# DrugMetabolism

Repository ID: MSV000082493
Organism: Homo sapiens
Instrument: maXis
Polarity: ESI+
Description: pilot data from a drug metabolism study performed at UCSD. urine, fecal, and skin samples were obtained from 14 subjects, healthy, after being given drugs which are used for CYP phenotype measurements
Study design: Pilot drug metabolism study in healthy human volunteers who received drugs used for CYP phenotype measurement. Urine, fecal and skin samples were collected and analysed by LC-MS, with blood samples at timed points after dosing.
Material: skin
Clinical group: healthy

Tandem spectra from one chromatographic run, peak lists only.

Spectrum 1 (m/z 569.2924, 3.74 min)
155.0988,53  179.1065,47  209.1534,67  227.1198,53
227.1651,76  245.1344,48  379.1932,48  381.1877,62
395.2061,49  409.1737,56  566.2995,78  566.3719,541
567.3126,314  569.2920,1000

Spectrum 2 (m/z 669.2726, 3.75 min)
171.1334,89  227.1404,64  337.1051,306  337.1987,92
353.0977,372  353.1888,50  429.1840,52  549.2294,110
550.2234,49  609.2497,199  610.2495,48  667.3293,221
667.4442,50  669.2730,1000

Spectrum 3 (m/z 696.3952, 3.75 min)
89.0530,55  171.1357,351  172.1409,95  177.1099,105
181.0479,55  337.1117,77  353.0996,175  365.1341,157
685.8867,61  693.3829,263  693.8925,214  694.3766,143
694.8902,65  696.3936,1000

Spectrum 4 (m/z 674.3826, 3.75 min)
171.1360,568  177.1128,84  303.2200,63  337.1082,100
365.1366,148  657.3820,61  663.3854,123  670.2872,68
671.2751,111  671.3341,95  671.3716,158  671.8735,273
672.3740,160  674.3787,1000

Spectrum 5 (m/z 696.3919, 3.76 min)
89.0520,40  133.0819,92  171.1355,504  177.1112,60
365.1310,53  365.2307,39  381.2196,43  685.3997,110
693.3188,50  693.3836,164  693.4420,43  693.8894,166
694.3900,133  696.3898,1000

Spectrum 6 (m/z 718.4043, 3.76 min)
133.0813,59  171.1367,427  177.1109,85  199.0938,59
405.2228,74  707.4149,102  707.9277,84  708.4161,55
715.3154,56  715.3977,435  715.9034,141  716.3966,172
716.4514,65  718.4064,1000

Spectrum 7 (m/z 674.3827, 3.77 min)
89.0534,71  133.0826,102  171.1366,375  227.1260,91
349.1899,60  361.1584,50  365.1388,101  611.2590,83
655.3530,50  671.2806,138  671.3674,191  671.8621,112
672.3866,60  674.3763,1000

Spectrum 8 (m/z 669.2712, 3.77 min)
171.1362,139  227.1376,75  325.2210,43  337.1039,96
338.1099,72  353.2294,57  393.2027,48  405.2259,45
549.2270,136  609.2501,125  610.2601,52  666.3892,63
667.3512,162  669.2718,1000

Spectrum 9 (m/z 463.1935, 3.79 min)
107.0850,25  125.1294,25  264.1273,32  267.1574,26
289.1515,39  346.2009,27  347.1137,80  347.1830,27
443.3235,37  461.1740,49  461.2195,59  461.2533,107
461.2885,105  463.1942,1000

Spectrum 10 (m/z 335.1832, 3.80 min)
160.0538,38  171.0945,36  179.1156,43  185.1137,76
195.0908,39  211.0980,50  225.0471,47  241.1459,47
243.1576,42  245.1304,54  257.0994,55  318.1667,81
333.1978,122  335.1831,1000

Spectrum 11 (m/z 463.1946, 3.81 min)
165.0914,30  173.1322,33  207.0972,38  236.2095,30
280.2632,47  347.1096,43  353.1734,36  396.2227,33
405.2196,33  433.2178,32  442.3062,31  460.1452,36
461.2484,204  463.1954,1000

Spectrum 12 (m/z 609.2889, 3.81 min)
89.0551,43  283.1518,36  337.0999,183  365.1356,130
365.1896,43  393.1965,49  421.1799,37  423.1978,49
436.2046,37  593.3369,43  606.3721,51  607.2582,43
607.3125,192  609.2886,1000

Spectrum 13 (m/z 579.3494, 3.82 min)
143.0978,83  337.1042,153  338.1088,92  373.2167,105
395.2035,108  409.2236,126  415.2313,87  423.1953,93
543.3152,87  576.3260,146  577.2650,86  577.3353,875
577.3951,90  579.3510,1000

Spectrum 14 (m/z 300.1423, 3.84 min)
125.0885,141  141.0863,125  214.1105,157  227.0554,172
240.2320,1000  245.0695,110  249.0648,113  263.0801,132
267.0721,147  280.2313,122  280.2607,157  283.1868,129
297.1038,110  298.1580,151

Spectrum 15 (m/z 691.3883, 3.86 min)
97.0612,18  227.1302,40  249.1487,20  337.1050,21
351.2051,18  379.2040,19  415.2388,17  445.2497,17
671.4066,18  688.2764,20  689.3163,25  689.3596,48
689.4324,18  691.3880,1000

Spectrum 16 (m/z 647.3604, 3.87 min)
227.1266,132  245.1366,61  335.2192,94  337.1037,335
397.2257,41  415.2299,63  441.2466,60  457.2436,56
609.3243,48  627.3469,68  629.3635,38  645.3293,39
645.3600,52  647.3637,1000

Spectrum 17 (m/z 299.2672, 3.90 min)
95.0814,70  107.0451,147  108.0490,48  109.0971,46
111.1119,42  123.0750,59  167.1015,36  234.2367,51
239.2247,40  245.1310,37  259.1936,40  280.2443,40
297.2521,36  299.2694,1000

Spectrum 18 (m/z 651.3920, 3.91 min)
125.0930,29  171.0985,38  245.1315,49  335.1005,36
335.1889,39  335.2214,110  337.1037,1000  338.1104,103
339.1131,33  365.1387,40  407.2052,30  648.3760,35
649.3535,184  651.3910,625

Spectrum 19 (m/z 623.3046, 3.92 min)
287.9519,48  331.9505,44  393.9698,47  455.9830,71
477.9891,85  540.0052,253  621.3415,85  621.4052,138
623.3024,1000

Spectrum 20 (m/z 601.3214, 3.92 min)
187.0911,142  227.1281,773  228.1293,222  245.1330,123
365.1348,118  397.2250,353  413.2179,897  414.2232,307
415.2296,328  583.3114,1000  584.3163,308  585.3169,141
598.3300,722  599.3281,318

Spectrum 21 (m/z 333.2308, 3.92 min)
123.0082,133  149.0569,912  150.0584,432  161.0620,123
172.0770,107  189.1110,133  215.0992,117  220.1065,143
245.0418,104  246.1378,146  315.1830,110  325.1834,156
331.1511,169  333.2317,1000

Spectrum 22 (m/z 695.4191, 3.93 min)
207.1372,122  225.1536,93  337.1084,112  343.1357,97
379.2030,145  381.1862,155  407.2039,110  635.2634,95
691.4216,107  692.3968,337  693.2990,105  693.3392,400
693.3905,278  695.4213,1000

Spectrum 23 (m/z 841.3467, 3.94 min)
167.0786,18  339.2009,22  481.2194,21  661.2909,43
721.3018,70  722.3019,33  781.3241,217  782.3267,88
837.4632,23  837.5114,21  838.4514,30  838.4888,24
839.4195,19  841.3449,1000

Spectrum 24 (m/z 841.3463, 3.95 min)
339.1910,27  532.2762,20  541.2310,22  601.2629,28
661.2926,25  721.3048,38  722.3018,23  781.3225,167
782.3297,81  837.4434,21  838.4773,19  839.4304,50
839.4877,22  841.3457,1000

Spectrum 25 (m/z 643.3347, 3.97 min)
199.1623,110  213.1090,127  227.1290,479  337.1076,115
383.2070,185  401.2162,240  437.2228,121  453.1834,390
455.2360,114  471.1974,125  625.3337,115  640.3413,274
641.2833,1000  641.3481,197

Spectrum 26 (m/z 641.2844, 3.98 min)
227.1250,92  263.0767,67  301.0971,36  337.1048,53
415.1607,44  453.1774,292  454.1799,58  469.2392,39
471.1795,56  625.3303,49  638.3240,48  638.3723,46
639.3304,165  641.2840,1000

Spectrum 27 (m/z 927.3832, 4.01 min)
227.1222,20  301.1883,21  305.1758,18  316.2870,21
365.2102,49  437.1943,40  523.2601,20  641.2979,21
687.3065,23  747.3307,30  807.3442,74  867.3649,157
868.3669,54  927.3815,1000

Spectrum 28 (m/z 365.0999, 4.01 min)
134.0689,273  163.1091,221  180.9874,740  211.0901,260
237.0526,337  242.1382,227  243.0990,454  266.2466,247
267.2495,247  311.1327,305  325.2106,240  346.2093,351
363.1779,376  363.2167,1000

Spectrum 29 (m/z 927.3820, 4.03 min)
305.1819,19  316.2823,33  371.3378,32  507.3070,16
567.2618,26  628.2753,16  747.3264,17  807.3287,23
867.3608,115  868.3597,58  923.4514,23  923.5270,17
925.4700,18  927.3802,1000

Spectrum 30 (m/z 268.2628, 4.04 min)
89.0548,51  111.0753,70  125.0903,116  147.0761,51
149.0898,51  151.1084,54  159.1007,63  163.0590,51
170.1107,54  232.1522,54  233.0628,51  245.0960,72
266.1582,51  268.2629,1000

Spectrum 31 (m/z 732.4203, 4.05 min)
133.0794,61  155.1418,62  177.1078,69  199.1691,268
338.1170,53  373.1577,53  415.2718,65  419.2402,81
721.9286,54  729.4142,288  729.9149,176  730.4056,143
730.4500,80  732.4230,1000

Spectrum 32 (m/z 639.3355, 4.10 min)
199.1688,27  227.1245,32  324.1383,31  325.1989,27
335.2230,28  337.1024,79  449.2158,27  451.2232,60
453.2448,34  621.3399,28  636.3740,47  637.3152,106
637.3511,100  639.3365,1000

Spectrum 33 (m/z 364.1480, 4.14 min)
123.0391,639  159.0759,750  205.1530,472  237.1072,653
250.1084,889  258.1242,459  266.2468,486  295.1653,444
302.2277,1000  303.2242,514  326.2839,444  341.1280,570
345.2387,556  362.2184,528

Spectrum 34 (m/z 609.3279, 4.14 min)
143.0988,211  154.0845,191  227.1270,478  351.2180,224
387.2417,241  426.3167,739  427.3571,181  428.3565,194
588.3781,221  591.3034,174  606.3247,187  606.4316,181
607.3082,970  609.3222,1000

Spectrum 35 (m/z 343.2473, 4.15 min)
97.0927,164  107.0812,107  125.0961,195  141.0894,134
163.0716,1000  173.1042,117  173.1205,117  201.1474,181
209.1003,114  283.0258,198  323.2198,185  325.2055,218
341.1883,141  343.2464,581

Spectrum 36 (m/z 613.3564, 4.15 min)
163.1083,349  209.1169,410  227.1308,1000  283.1529,281
337.1173,244  369.2283,742  387.2374,973  425.2518,536
426.2608,268  453.2488,414  595.3494,841  610.3264,458
611.3208,871  611.3755,258

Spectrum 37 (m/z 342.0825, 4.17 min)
105.0287,900  149.0568,1000  150.0592,93  163.0738,104
182.9709,96  194.9742,55  212.9820,71  238.9978,130
265.0142,257  283.0251,917  284.0272,129  285.0281,90
340.1126,73  342.0830,176

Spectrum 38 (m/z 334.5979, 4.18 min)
105.0288,278  106.0341,25  149.0567,1000  150.0604,347
151.0608,30  160.9887,39  179.0004,70  197.0102,82
215.0203,49  249.0394,23  267.0529,48  268.0632,21
273.0786,32  285.0645,63

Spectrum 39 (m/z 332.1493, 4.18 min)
105.0292,64  149.0567,1000  150.0596,121  151.0630,11
197.0111,12  215.0199,10  267.0514,14

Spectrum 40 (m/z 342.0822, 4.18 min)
105.0296,771  149.0565,1000  150.0608,106  163.0733,116
182.9713,63  212.9846,54  238.9983,138  265.0148,176
281.0323,78  283.0258,915  284.0236,62  285.0280,57
340.1125,102  342.0808,118

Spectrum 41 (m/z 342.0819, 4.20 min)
105.0289,982  149.0564,1000  150.0596,99  163.0719,232
212.9828,102  238.9954,157  257.0121,58  265.0150,163
266.0154,52  283.0263,794  284.0303,120  285.0199,44
340.1096,142  342.0832,176

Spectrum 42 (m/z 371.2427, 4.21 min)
97.0982,51  107.0809,35  109.0816,28  125.0918,47
127.1099,177  143.1034,41  149.0590,111  171.1000,57
172.1037,42  189.1082,128  227.1248,83  286.1121,34
304.0838,27  371.2417,1000

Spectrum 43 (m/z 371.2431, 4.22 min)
97.0971,91  125.0925,51  127.1091,189  149.0580,144
166.0866,35  171.1018,117  189.1078,92  227.1257,63
244.0701,39  245.0697,60  268.2662,60  315.1512,40
369.2647,35  371.2419,1000

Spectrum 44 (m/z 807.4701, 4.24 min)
133.0853,11  149.0922,12  184.0719,17  227.1275,15
301.1071,11  337.1070,11  491.2617,18  493.2838,12
803.4740,15  804.4952,22  805.2210,13  805.4125,18
805.4655,23  807.4695,1000

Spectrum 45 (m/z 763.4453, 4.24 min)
199.1654,17  227.1990,29  415.2305,12  447.2379,15
447.2821,13  451.2654,12  451.2861,15  453.2454,18
529.2679,11  708.4417,12  760.4547,11  760.5021,12
761.4233,27  763.4442,1000

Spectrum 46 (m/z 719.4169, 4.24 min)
199.1711,19  227.1958,28  321.2036,16  333.1999,17
337.1088,30  401.2229,20  403.2444,17  405.2343,23
407.2422,26  681.3911,28  716.4285,16  717.3780,31
717.4253,70  719.4194,1000

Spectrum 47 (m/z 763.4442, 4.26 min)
195.1052,26  227.1259,45  227.1987,94  318.1823,26
411.2338,39  435.2544,25  447.2082,39  449.2100,26
449.2695,29  537.3369,36  725.4479,27  761.3956,55
761.4324,52  763.4417,1000

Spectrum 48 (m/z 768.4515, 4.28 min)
133.0812,108  175.0968,30  177.1121,44  221.1401,39
227.1992,190  228.2027,102  389.1841,31  757.4665,40
757.9724,46  765.4369,259  765.9445,138  766.4563,123
766.9419,69  768.4489,1000

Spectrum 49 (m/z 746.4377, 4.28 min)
89.0535,39  133.0806,95  177.1095,39  199.1646,66
227.1989,250  393.2162,30  397.2249,35  735.4364,61
735.9418,30  736.4470,30  743.4268,182  743.9448,111
744.4387,91  746.4345,1000

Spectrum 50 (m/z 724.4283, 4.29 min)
89.0551,31  133.0829,89  177.1155,33  227.1985,247
228.2057,38  287.1485,30  437.2368,25  713.4380,41
713.9310,22  721.4163,182  721.9202,118  722.4155,119
722.9155,37  724.4229,1000

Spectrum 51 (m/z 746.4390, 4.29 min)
89.0537,39  133.0824,62  177.1091,51  195.1203,23
199.1660,26  227.1995,257  228.2030,59  735.4405,74
735.9447,85  742.7720,25  743.4277,140  743.9396,109
744.4343,94  746.4353,1000

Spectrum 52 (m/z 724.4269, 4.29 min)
89.0545,43  133.0834,59  227.2000,343  228.2045,56
331.1791,28  397.2273,24  409.2231,25  713.4378,60
713.9291,52  714.4360,41  721.4187,165  721.9242,146
722.4111,74  724.4229,1000

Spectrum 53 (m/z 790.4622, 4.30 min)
89.0548,55  133.0822,87  177.1093,47  199.1674,33
227.1995,261  228.2056,35  375.2055,30  779.4740,41
779.9690,26  787.4502,165  787.9567,121  788.4761,126
788.9545,56  790.4607,1000

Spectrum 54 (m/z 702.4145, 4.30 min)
133.0845,73  177.1100,41  227.1989,283  228.2031,58
283.1714,22  691.4131,35  691.9236,40  692.4224,25
699.4044,150  699.4552,30  699.8999,141  700.3984,68
700.9041,27  702.4072,1000

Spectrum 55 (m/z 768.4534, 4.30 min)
89.0541,46  133.0820,80  227.1994,336  228.2037,57
419.2296,22  757.4532,49  757.9386,21  758.4551,36
764.4525,21  765.4334,194  765.9498,178  766.4533,130
766.9380,42  768.4465,1000

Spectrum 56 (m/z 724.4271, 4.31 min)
89.0545,38  133.0827,53  177.1093,43  227.1986,378
228.2015,62  349.1858,20  375.2021,25  713.4318,73
713.9341,38  714.4396,24  721.4158,153  721.9349,113
722.4238,99  724.4208,1000

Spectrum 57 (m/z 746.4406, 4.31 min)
89.0556,35  133.0812,65  177.1121,27  227.1989,404
228.2024,88  331.1770,23  735.4478,34  735.9413,53
736.4524,19  743.4260,169  743.9312,140  744.4409,71
744.9329,42  746.4351,1000

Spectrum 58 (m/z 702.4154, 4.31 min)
89.0543,61  133.0828,86  177.1100,48  227.1983,439
228.2005,49  331.1774,18  415.2601,18  691.4229,66
691.9088,21  699.4007,127  699.9066,165  700.4125,92
700.8970,42  702.4086,1000

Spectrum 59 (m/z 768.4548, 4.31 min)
89.0541,54  133.0810,53  177.1098,26  221.1377,18
227.1308,17  227.2002,259  228.2050,55  437.2359,18
757.4520,31  765.4369,167  765.9479,159  766.4513,104
766.9453,42  768.4457,1000

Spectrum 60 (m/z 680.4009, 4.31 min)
133.0824,110  177.1083,39  183.1728,32  227.1997,483
228.2041,73  287.1468,31  337.1029,106  365.1354,161
669.4021,41  669.9212,30  677.3867,200  677.8872,193
678.3996,52  680.3931,1000

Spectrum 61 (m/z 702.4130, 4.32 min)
89.0550,35  133.0829,89  183.1731,27  227.1992,373
228.2019,47  331.1743,24  691.4177,42  691.9213,37
692.4167,25  699.3991,161  699.9070,125  700.4055,78
700.9013,29  702.4077,1000

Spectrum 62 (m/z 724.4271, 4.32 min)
89.0547,26  133.0809,79  177.1104,50  227.1982,396
228.2038,42  287.1450,37  327.2047,17  375.2002,18
713.9313,41  721.4102,244  721.9208,170  722.4201,98
722.9177,32  724.4200,1000

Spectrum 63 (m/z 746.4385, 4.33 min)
89.0553,27  133.0824,62  177.1096,28  227.1267,22
227.1997,272  228.2051,43  243.1222,15  735.4447,22
735.9410,30  743.4271,163  743.9308,125  744.4379,78
744.9360,30  746.4340,1000

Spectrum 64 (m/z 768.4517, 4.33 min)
89.0537,53  133.0826,86  177.1115,49  227.1987,331
228.2023,87  287.1504,18  305.1539,19  757.4532,52
757.9557,44  765.4380,227  765.9479,148  766.0182,19
766.4481,144  768.4485,1000

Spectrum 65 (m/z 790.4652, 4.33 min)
89.0548,51  133.0813,63  177.1108,43  227.1997,380
228.2027,59  331.1742,19  375.1989,20  779.4663,37
779.9681,31  787.4493,148  787.9533,138  788.4650,117
788.9614,39  790.4614,1000

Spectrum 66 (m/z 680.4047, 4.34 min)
89.0534,55  133.0815,94  177.1109,53  227.1999,490
228.2008,50  337.1064,53  365.1357,162  366.1376,28
669.4068,42  669.9102,43  677.3891,173  677.8876,120
678.4006,81  680.3953,1000

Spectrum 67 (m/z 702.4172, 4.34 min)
89.0544,52  133.0824,82  175.0919,24  177.1079,50
221.1393,19  227.2004,472  228.2031,92  287.1517,34
691.4197,44  691.9254,22  699.4010,262  699.9061,190
700.4103,100  702.4079,1000

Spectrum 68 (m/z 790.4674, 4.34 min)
89.0546,40  133.0815,68  177.1083,23  227.1978,391
228.1996,54  265.1632,18  779.4689,42  779.9640,23
780.4687,16  787.4520,169  787.5395,14  787.9581,120
788.4722,113  790.4596,1000

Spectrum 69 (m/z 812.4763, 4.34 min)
89.0540,20  133.0829,64  177.1095,18  221.1374,16
227.2003,277  228.2051,53  287.1518,16  371.2255,21
463.2530,16  801.9877,44  809.4637,171  809.9835,110
810.4827,140  812.4739,1000

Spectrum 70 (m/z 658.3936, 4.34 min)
89.0528,85  133.0815,144  155.0675,41  183.1712,51
221.1358,41  227.1990,1000  228.2039,124  243.1228,46
375.2044,41  647.3873,36  655.3754,444  655.8770,229
656.3792,165  656.8693,38

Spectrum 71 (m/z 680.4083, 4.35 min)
133.0837,179  177.1136,65  221.1379,55  227.1991,1000
228.2021,182  337.1039,139  351.1192,531  352.1228,102
365.1342,179  375.2018,70  669.9142,49  677.3828,378
677.8892,275  678.3875,185

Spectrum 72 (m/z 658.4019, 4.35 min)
89.0536,72  133.0819,149  177.1072,86  227.1995,1000
228.2019,170  287.1456,50  331.1744,65  351.1178,47
647.3920,47  647.8885,43  655.3734,433  655.8813,229
656.3782,152  656.8705,66

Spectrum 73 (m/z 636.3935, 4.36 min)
89.0537,93  133.0829,140  177.1117,58  227.2001,1000
228.2011,120  243.1221,38  283.1741,46  287.1478,40
332.1735,33  337.1084,42  633.3590,366  633.8575,211
634.3616,93  634.8602,45

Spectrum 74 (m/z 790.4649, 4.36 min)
89.0563,36  133.0830,99  177.1108,28  221.1392,22
227.1992,350  228.2013,77  229.2064,26  779.4655,31
779.9629,33  780.4818,31  787.4536,173  787.9684,121
788.4805,134  790.4610,1000

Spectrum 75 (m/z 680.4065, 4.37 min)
89.0535,119  133.0812,160  177.1085,61  199.0944,62
227.1996,1000  228.2001,103  337.1042,124  351.1192,761
352.1235,124  365.1314,201  669.4014,84  677.3881,369
677.8961,182  678.3919,224

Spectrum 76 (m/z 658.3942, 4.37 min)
89.0532,88  133.0828,141  177.1084,85  183.1747,60
227.1996,1000  228.2029,197  331.1826,65  351.1193,95
419.2329,50  647.3942,61  647.8881,51  655.3756,379
655.8771,230  656.3881,193

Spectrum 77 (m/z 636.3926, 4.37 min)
89.0538,160  133.0842,136  177.1073,56  183.1718,86
221.1365,46  227.1995,1000  228.2042,199  331.1778,73
533.2764,50  587.3252,47  625.8749,52  633.3619,434
633.8661,323  634.3668,164

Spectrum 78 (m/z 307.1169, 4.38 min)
144.0596,100  149.0539,272  151.1074,131  153.0890,112
161.1304,94  165.0861,253  165.1057,125  193.1209,350
263.1997,119  288.1545,116  289.1885,141  291.1950,1000
305.1695,228  305.2630,100

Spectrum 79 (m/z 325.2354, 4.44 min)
109.1000,80  133.0990,61  136.9960,131  143.1035,74
155.0453,61  156.9877,338  207.1215,98  213.0506,424
269.1051,84  279.0096,64  307.2800,129  323.1845,61
323.2206,201  325.2343,1000

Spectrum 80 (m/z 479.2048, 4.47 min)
101.0556,35  152.1114,37  155.1021,46  204.0686,34
291.1915,53  317.1874,42  320.1899,51  344.2326,36
433.2480,37  447.2673,42  459.3480,55  477.2782,111
477.3201,54  479.2049,1000

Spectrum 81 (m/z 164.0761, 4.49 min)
105.0288,1000  106.0329,124  164.0764,281

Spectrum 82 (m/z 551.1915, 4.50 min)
105.0278,60  106.0323,12  149.0570,1000  150.0601,130
163.0727,17  193.0850,343  194.0876,45  341.1027,102
385.1249,42  548.3590,32  549.3461,20  549.3806,18

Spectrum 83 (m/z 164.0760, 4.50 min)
79.0501,17  91.0447,16  95.0376,12  105.0286,1000
106.0313,110  135.0414,21  164.0762,296

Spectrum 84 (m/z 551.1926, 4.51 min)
105.0286,39  149.0567,1000  150.0600,85  163.0762,39
193.0844,345  194.0894,42  227.1984,44  337.1171,28
341.1063,61  342.1070,33  385.1224,38  548.3599,81
548.3967,42  549.3470,154

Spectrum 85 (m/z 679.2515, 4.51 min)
133.0782,26  177.1099,20  221.1368,14  335.2162,33
337.0473,20  337.1034,1000  338.1072,206  339.1096,48
365.1351,803  366.1386,136  367.1406,23  379.0971,15
676.4086,39  677.4174,40

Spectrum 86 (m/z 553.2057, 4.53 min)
133.0828,12  149.0562,106  193.0849,19  227.1297,15
227.1986,16  333.0934,62  347.2153,16  535.3271,11
550.3212,27  550.6368,11  551.3196,62  551.5681,48
551.6553,18  553.2045,1000

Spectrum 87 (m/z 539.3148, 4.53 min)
89.0525,42  171.0992,33  227.1236,57  227.1962,143
275.1963,58  374.3305,34  519.3362,50  520.3295,63
536.3193,72  536.6522,70  536.9792,33  537.3097,96
537.3448,147  539.3121,1000

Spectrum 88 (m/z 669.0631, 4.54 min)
127.1466,63  133.0834,110  166.0862,47  168.1044,54
177.1131,69  210.1151,93  232.1325,52  365.1328,90
451.2294,55  623.3303,55  666.7246,162  667.0724,198
667.4018,244  669.0596,1000

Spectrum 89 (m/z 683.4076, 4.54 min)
89.0545,107  133.0823,153  177.1104,97  337.1065,455
338.1059,250  365.1364,690  366.1403,712  367.1427,147
680.3607,111  680.4456,122  681.3114,73  681.3927,117
681.7405,233  683.4022,1000

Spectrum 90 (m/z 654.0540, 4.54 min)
87.0378,63  89.0529,83  133.0822,182  144.0713,61
177.1107,91  188.1004,65  210.1104,75  232.1293,71
311.2045,67  353.1811,68  650.3815,78  652.0364,133
652.3948,259  654.0487,1000

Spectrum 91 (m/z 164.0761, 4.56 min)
91.0489,16  105.0287,1000  106.0313,93  164.0770,297
